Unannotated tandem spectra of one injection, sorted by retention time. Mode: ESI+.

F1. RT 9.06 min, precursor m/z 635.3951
209.1213,6%; 211.1751,6%;
217.1529,44%; 218.1542,6%;
294.2300,5%; 296.2128,9%;
314.2229,100%; 315.2256,17%;
419.3018,7%; 617.4294,5%

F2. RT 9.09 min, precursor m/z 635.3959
195.1422,5%; 209.1266,5%;
211.1787,5%; 217.1540,41%;
296.2078,7%; 314.2219,100%;
315.2229,16%; 391.3072,5%;
419.2982,6%; 427.3239,7%

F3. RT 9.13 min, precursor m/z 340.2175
104.0672,3%; 116.0869,14%;
132.1239,2%; 152.1329,3%;
181.1255,100%; 182.1292,7%;
197.1596,18%; 198.1680,2%;
209.1255,32%; 229.1890,10%

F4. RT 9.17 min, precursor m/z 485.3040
116.0923,3%; 129.0864,8%;
132.1228,26%; 197.1599,100%;
198.1611,10%; 211.1760,4%;
225.1582,7%; 243.1735,45%;
244.1767,8%; 245.1653,3%

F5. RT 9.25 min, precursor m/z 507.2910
189.1022,13%; 197.1642,13%;
211.1281,14%; 215.0247,12%;
243.1802,15%; 265.1598,100%;
266.1679,18%; 267.1805,18%;
344.1739,13%; 380.2088,12%

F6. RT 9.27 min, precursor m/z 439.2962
116.0890,100%; 117.0920,13%;
120.1019,8%; 183.1398,89%;
184.1488,14%; 197.1570,18%;
211.1853,12%; 213.1567,12%;
225.1675,10%; 229.2028,12%

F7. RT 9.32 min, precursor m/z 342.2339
100.0923,5%; 118.1066,17%;
129.0847,34%; 132.1200,14%;
138.1132,15%; 155.1447,17%;
169.1634,15%; 183.1424,92%;
197.1615,100%; 198.1631,9%

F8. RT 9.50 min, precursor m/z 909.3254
99.0015,10%; 163.0796,4%;
225.0614,3%; 243.0668,100%;
244.0689,7%; 245.0710,3%;
261.0840,9%; 326.2431,5%;
405.1462,21%; 423.1629,4%

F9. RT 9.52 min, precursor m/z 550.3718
183.1798,9%; 197.1559,9%;
211.1799,8%; 229.1907,100%;
239.1781,13%; 277.1142,23%;
295.2090,15%; 322.2295,44%;
326.2624,100%; 327.2661,25%

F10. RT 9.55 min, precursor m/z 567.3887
154.1095,2%; 182.1085,12%;
196.1269,3%; 295.2116,100%;
296.2153,15%

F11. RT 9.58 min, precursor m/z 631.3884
188.1006,20%; 196.1284,17%;
205.1352,13%; 270.1731,24%;
295.2100,84%; 296.2181,11%;
316.1738,19%; 317.1833,12%;
359.2189,100%; 360.2212,24%

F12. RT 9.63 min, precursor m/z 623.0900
332.0126,11%; 394.0388,24%;
414.0492,14%; 416.0442,12%;
456.0710,21%; 476.0771,19%;
478.0743,38%; 540.1003,100%;
541.1075,12%; 558.1125,33%

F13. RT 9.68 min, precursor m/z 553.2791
120.1015,66%; 166.1119,100%;
231.1490,67%; 259.1499,16%;
275.1497,11%; 277.1656,63%;
278.1694,18%; 307.1968,9%;
310.2276,12%; 321.1111,9%

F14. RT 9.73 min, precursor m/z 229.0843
97.0832,8%; 107.1008,12%;
108.0619,19%; 121.1213,16%;
140.0782,8%; 149.1550,8%;
158.0515,48%; 166.1825,11%;
212.0729,100%; 213.0784,11%

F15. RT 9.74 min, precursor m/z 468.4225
112.0920,14%; 141.1221,13%;
179.1193,9%; 196.1239,10%;
225.1936,17%; 226.1922,10%;
234.1101,9%; 263.1778,9%;
408.4251,100%; 409.4277,19%

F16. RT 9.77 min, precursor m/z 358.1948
109.1152,8%; 116.0544,12%;
129.0850,17%; 132.0628,7%;
134.0688,15%; 152.1291,9%;
156.1246,8%; 197.1620,100%;
198.1656,21%; 247.1723,8%

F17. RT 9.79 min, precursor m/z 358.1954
113.0902,11%; 129.0878,10%;
134.0668,27%; 141.0947,7%;
152.1299,5%; 156.1312,7%;
188.0974,5%; 197.1608,100%;
212.1254,6%; 247.1701,8%

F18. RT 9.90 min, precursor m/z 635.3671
182.1041,14%; 188.0983,7%;
195.1023,3%; 284.1459,4%;
326.1656,3%; 327.1907,5%;
329.2018,100%; 330.2020,18%;
397.2928,3%; 633.5001,4%

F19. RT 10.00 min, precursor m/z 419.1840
109.0475,4%; 129.1246,8%;
130.1081,12%; 137.0456,100%;
138.0479,12%; 147.1355,27%;
188.1031,4%; 220.1321,26%;
283.1749,41%; 284.1776,12%

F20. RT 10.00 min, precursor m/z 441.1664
126.1146,10%; 159.0307,27%;
169.1229,41%; 170.1279,10%;
259.1434,11%; 260.1292,21%;
270.2862,11%; 305.1626,100%;
306.1678,14%; 308.1635,10%

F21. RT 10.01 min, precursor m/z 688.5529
137.1519,5%; 220.2508,7%;
237.2588,12%; 280.3132,13%;
342.1880,5%; 382.2420,8%;
441.2028,7%; 547.5626,100%;
548.5677,38%; 549.5779,18%

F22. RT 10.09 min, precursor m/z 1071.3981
99.0010,18%; 127.0643,12%;
243.0700,100%; 244.0791,11%;
261.0834,10%; 405.1550,39%;
423.1563,11%; 567.2300,18%;
573.1710,11%; 729.3295,13%

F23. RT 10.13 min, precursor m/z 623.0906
332.0089,16%; 352.0166,12%;
394.0375,23%; 416.0419,14%;
456.0630,21%; 476.0715,26%;
478.0678,44%; 540.0974,100%;
541.1009,13%; 558.1089,33%

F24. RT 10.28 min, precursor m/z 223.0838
147.1366,22%; 150.1401,22%;
169.0622,48%; 181.1646,22%;
191.0287,50%; 206.1791,21%;
207.0633,100%; 208.0660,34%;
209.0435,97%; 210.0507,28%

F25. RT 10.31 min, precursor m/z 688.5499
121.1255,4%; 136.1404,3%;
219.2466,6%; 237.2610,16%;
280.3108,8%; 311.3058,6%;
343.2226,3%; 547.5634,100%;
548.5667,39%; 549.5746,10%

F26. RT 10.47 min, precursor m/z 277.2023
146.0892,8%; 161.1220,7%;
169.1386,8%; 179.1404,59%;
205.1075,8%; 208.2090,8%;
219.1741,21%; 235.2102,100%;
235.2472,9%; 236.2199,16%

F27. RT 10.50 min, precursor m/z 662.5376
95.0985,7%; 111.1331,6%;
197.1658,7%; 211.2402,6%;
265.1468,7%; 271.2105,6%;
317.0774,8%; 521.5455,100%;
522.5464,27%; 523.5626,23%

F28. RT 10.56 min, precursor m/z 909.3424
98.9972,18%; 225.0505,10%;
243.0677,100%; 343.1955,9%;
405.1421,39%; 441.1489,13%;
523.2535,9%; 615.1415,8%;
616.3073,8%; 732.5976,13%

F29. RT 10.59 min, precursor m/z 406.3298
138.1375,16%; 155.0438,42%;
157.0265,17%; 167.0958,15%;
171.0420,100%; 221.0671,18%;
248.2021,16%; 349.2646,21%;
362.2245,20%; 404.3474,23%

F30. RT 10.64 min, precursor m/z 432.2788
107.1018,28%; 119.1040,100%;
135.0981,30%; 147.0905,8%;
197.2402,8%; 275.1977,13%;
387.2705,8%; 388.2582,10%;
415.2855,8%; 429.3531,10%

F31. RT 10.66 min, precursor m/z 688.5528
107.1011,2%; 121.1236,3%;
135.1366,6%; 219.2463,6%;
237.2625,16%; 280.3066,9%;
311.3080,7%; 547.5634,100%;
548.5668,41%; 549.5708,11%

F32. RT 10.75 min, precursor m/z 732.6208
116.0923,7%; 135.1409,9%;
155.0328,7%; 239.2077,7%;
339.3534,7%; 589.6212,35%;
590.6157,16%; 591.6326,100%;
592.6413,49%; 593.6360,10%

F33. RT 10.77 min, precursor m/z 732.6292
95.1043,19%; 96.1063,8%;
221.2657,8%; 313.3149,11%;
322.3661,19%; 415.2518,9%;
589.6164,24%; 590.6198,18%;
591.6418,100%; 592.6395,47%

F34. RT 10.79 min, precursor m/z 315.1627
112.0924,20%; 124.0956,14%;
130.0862,54%; 132.0671,19%;
138.1148,14%; 146.0849,41%;
158.0848,100%; 160.1019,50%;
170.1085,73%; 269.1704,24%

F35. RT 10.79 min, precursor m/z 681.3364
337.2924,23%; 537.5749,33%;
538.5629,22%; 538.5929,21%;
545.3668,20%; 591.3839,100%;
592.3781,77%; 622.1411,23%;
679.4642,22%; 679.5767,57%

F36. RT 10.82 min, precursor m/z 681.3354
151.0974,34%; 155.1017,33%;
237.2605,45%; 437.2600,37%;
537.5687,47%; 591.3764,100%;
592.3807,42%; 622.1398,39%;
635.3707,48%; 679.5764,64%

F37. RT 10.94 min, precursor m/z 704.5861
135.1406,20%; 137.1561,13%;
404.3004,11%; 547.5704,14%;
561.5865,55%; 562.5837,21%;
563.6021,100%; 564.5643,23%;
564.6130,31%; 565.6057,19%

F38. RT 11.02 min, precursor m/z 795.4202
113.1346,63%; 164.9490,85%;
203.1448,69%; 245.1819,76%;
409.1098,68%; 493.3365,73%;
550.3762,67%; 661.4846,61%;
749.4567,100%; 793.6231,84%

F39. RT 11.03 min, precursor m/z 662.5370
111.1352,7%; 185.0654,6%;
209.2179,6%; 239.2782,6%;
252.2751,13%; 313.3230,7%;
321.2999,5%; 521.5444,100%;
522.5469,25%; 523.5560,19%

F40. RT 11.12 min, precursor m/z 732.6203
148.0544,4%; 149.1553,4%;
177.1932,5%; 279.3149,4%;
313.3225,4%; 322.3702,5%;
589.6192,30%; 590.6175,14%;
591.6346,100%; 592.6359,27%

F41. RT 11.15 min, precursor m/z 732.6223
239.2708,5%; 313.3355,7%;
339.3551,5%; 353.3793,5%;
419.2565,7%; 589.6159,36%;
590.6173,13%; 591.6350,100%;
592.6387,37%; 593.6411,8%

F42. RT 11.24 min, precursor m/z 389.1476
167.0846,11%; 207.0718,6%;
223.1018,44%; 224.1018,9%;
225.0810,100%; 226.0804,13%;
227.0801,10%; 281.0991,7%;
299.1124,35%; 300.1151,13%

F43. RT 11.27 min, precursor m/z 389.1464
167.0832,9%; 207.0654,9%;
223.1033,31%; 224.0960,9%;
225.0800,100%; 226.0813,16%;
227.0581,8%; 267.0448,9%;
299.1152,36%; 300.1096,6%

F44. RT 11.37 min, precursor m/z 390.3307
120.9349,5%; 141.0324,5%;
178.1316,6%; 182.1463,6%;
190.1284,6%; 225.0663,8%;
251.2710,6%; 299.0961,6%;
315.1429,7%; 390.3344,100%

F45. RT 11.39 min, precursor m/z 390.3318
120.9236,8%; 121.1130,10%;
124.1283,10%; 169.0878,13%;
183.0886,11%; 225.0666,26%;
227.0750,9%; 250.1995,29%;
375.3407,10%; 390.3375,100%

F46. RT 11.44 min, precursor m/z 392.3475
132.0236,3%; 167.0878,3%;
233.1544,3%; 236.1836,29%;
237.1821,5%; 250.1989,16%;
264.2156,12%; 348.1798,3%;
390.3275,20%; 392.3492,100%

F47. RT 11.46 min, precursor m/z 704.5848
135.1286,5%; 151.1604,7%;
223.0802,7%; 280.2905,7%;
392.3495,18%; 561.5419,54%;
562.5419,25%; 563.5545,100%;
564.5568,45%; 565.5579,9%

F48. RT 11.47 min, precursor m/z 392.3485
120.0943,3%; 149.0381,2%;
234.1344,2%; 236.1822,26%;
237.1807,3%; 250.2004,16%;
264.2193,3%; 332.2826,3%;
390.3324,9%; 392.3476,100%

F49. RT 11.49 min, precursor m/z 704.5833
109.1154,9%; 294.2986,7%;
325.2996,6%; 392.3517,28%;
561.5361,63%; 562.5382,25%;
563.5563,100%; 564.5563,36%;
565.5465,7%; 565.5828,6%

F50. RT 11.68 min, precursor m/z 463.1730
149.0589,11%; 209.1447,100%;
211.0497,14%; 223.0813,36%;
225.0611,55%; 226.0718,14%;
226.1738,47%; 227.0430,30%;
281.0781,17%; 299.0866,26%

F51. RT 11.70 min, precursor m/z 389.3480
108.1034,2%; 159.0845,2%;
223.0867,5%; 225.0634,3%;
256.2870,4%; 261.0975,4%;
332.2374,2%; 346.1270,2%;
387.3086,3%; 389.3482,100%

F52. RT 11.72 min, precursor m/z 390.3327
120.0863,1%; 130.0745,1%;
132.1178,1%; 134.1084,1%;
149.1071,1%; 179.1608,1%;
241.1383,1%; 275.3159,1%;
329.1643,1%; 390.3334,100%

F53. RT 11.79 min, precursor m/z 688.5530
95.0926,5%; 135.1325,6%;
237.2439,11%; 311.2833,7%;
390.3359,29%; 391.3309,10%;
403.3698,11%; 547.5208,100%;
548.5229,50%; 549.5353,19%

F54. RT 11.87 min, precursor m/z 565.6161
281.3202,15%; 282.3065,97%;
283.3041,19%; 284.3173,11%;
299.3341,13%; 309.3545,11%;
310.3399,100%; 311.3441,25%;
327.3646,20%; 328.3684,8%

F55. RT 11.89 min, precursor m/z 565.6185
281.3281,10%; 282.3053,69%;
283.3048,23%; 299.3327,21%;
300.3355,8%; 309.3535,25%;
310.3395,100%; 311.3375,17%;
327.3634,16%; 563.4357,8%

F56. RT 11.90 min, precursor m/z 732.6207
313.3106,11%; 314.3047,7%;
353.3439,8%; 478.3363,8%;
589.5718,27%; 590.5711,17%;
591.5941,100%; 592.5945,59%;
593.5762,9%; 593.6187,11%

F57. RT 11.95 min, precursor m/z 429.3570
123.1275,6%; 167.1166,7%;
182.1371,6%; 191.1336,5%;
197.1430,5%; 249.1780,6%;
319.3287,5%; 336.3496,6%;
387.2310,6%; 429.3554,100%

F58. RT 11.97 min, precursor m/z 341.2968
123.0995,8%; 126.1174,9%;
213.1321,10%; 213.1740,8%;
260.2038,8%; 280.0719,9%;
294.1956,10%; 339.1473,7%;
339.2083,9%; 341.2968,100%

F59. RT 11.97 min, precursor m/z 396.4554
95.0959,8%; 136.1325,4%;
137.1055,6%; 140.0892,4%;
142.1326,13%; 159.1633,17%;
291.2024,9%; 305.1750,4%;
336.2600,23%; 396.4571,100%

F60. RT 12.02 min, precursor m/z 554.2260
223.0835,85%; 225.0631,67%;
267.0213,20%; 285.0341,53%;
299.0880,90%; 300.0904,20%;
303.0484,15%; 355.1024,100%;
356.1023,39%; 357.1040,16%

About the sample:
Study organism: Colostethus panamansis
Mass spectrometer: maXis
Run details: extract: ethyl acetate; setting: dorsal skin; medium: R2A broth
Data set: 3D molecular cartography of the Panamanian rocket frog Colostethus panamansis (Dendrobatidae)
